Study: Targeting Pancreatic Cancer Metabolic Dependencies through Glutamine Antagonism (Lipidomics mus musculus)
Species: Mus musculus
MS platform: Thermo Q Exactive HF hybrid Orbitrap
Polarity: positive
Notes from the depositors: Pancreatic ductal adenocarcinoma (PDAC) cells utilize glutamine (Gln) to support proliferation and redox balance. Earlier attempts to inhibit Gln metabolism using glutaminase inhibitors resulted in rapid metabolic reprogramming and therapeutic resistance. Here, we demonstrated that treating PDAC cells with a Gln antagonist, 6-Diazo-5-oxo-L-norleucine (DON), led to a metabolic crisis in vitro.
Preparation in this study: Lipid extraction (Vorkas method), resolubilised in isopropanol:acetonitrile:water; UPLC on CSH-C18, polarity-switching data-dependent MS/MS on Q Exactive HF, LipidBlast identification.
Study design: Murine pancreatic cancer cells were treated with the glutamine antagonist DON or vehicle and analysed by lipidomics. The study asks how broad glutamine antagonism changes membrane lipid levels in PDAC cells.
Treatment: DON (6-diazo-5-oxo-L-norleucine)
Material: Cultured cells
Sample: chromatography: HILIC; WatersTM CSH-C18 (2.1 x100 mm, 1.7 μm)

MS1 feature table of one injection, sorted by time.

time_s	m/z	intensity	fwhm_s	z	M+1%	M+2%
313	381.297	6.9e4	8	1	26	-
314	522.377	3.4e4	6	1	37	-
314	369.347	2.1e4	6	-	-	-
316	500.394	2.3e4	6	1	32	-
317	353.302	1.0e5	8	1	29	-
317	702.214	1.7e4	7	-	-	-
318	429.240	1.1e5	7	1	20	-
318	492.405	9.5e4	7	1	36	-
318	803.543	5.3e4	7	-	-	-
318	450.357	3.6e4	7	1	23	-
318	648.460	2.6e4	8	1	39	-
318	425.378	1.6e4	7	-	-	-
318	407.313	1.5e4	7	-	-	-
320	436.342	4.9e4	7	1	29	-
320	464.373	4.6e4	7	1	27	-
320	454.292	2.6e4	7	-	-	-
320	490.389	1.6e4	8	-	-	-
320	646.541	1.5e4	5	-	-	-
320	477.369	1.5e4	20	-	-	-
321	588.447	4.5e4	7	-	-	-
321	538.423	2.3e4	5	-	-	-
325	884.543	1.1e5	8	-	-	-
325	424.326	3.2e4	11	-	-	-
326	371.185	1.2e5	7	-	-	-
326	432.332	9.7e4	92	-	-	-
326	434.324	9.1e4	7	-	-	-
326	362.225	8.8e4	11	-	-	-
326	393.435	6.6e4	7	-	-	-
326	394.346	5.9e4	10	-	-	-
326	393.157	5.3e4	7	-	-	-
326	685.464	5.3e4	8	-	-	-
328	402.357	2.0e5	7	-	-	-
328	351.128	9.5e4	7	-	-	-
328	753.512	9.1e4	7	-	-	-
328	370.318	8.8e4	7	-	-	-
328	350.206	6.5e4	6	-	-	-
328	475.300	6.0e4	7	-	-	-
328	671.449	5.8e4	8	-	-	-
328	424.363	4.6e4	10	-	-	-
328	654.330	4.4e4	11	-	-	-
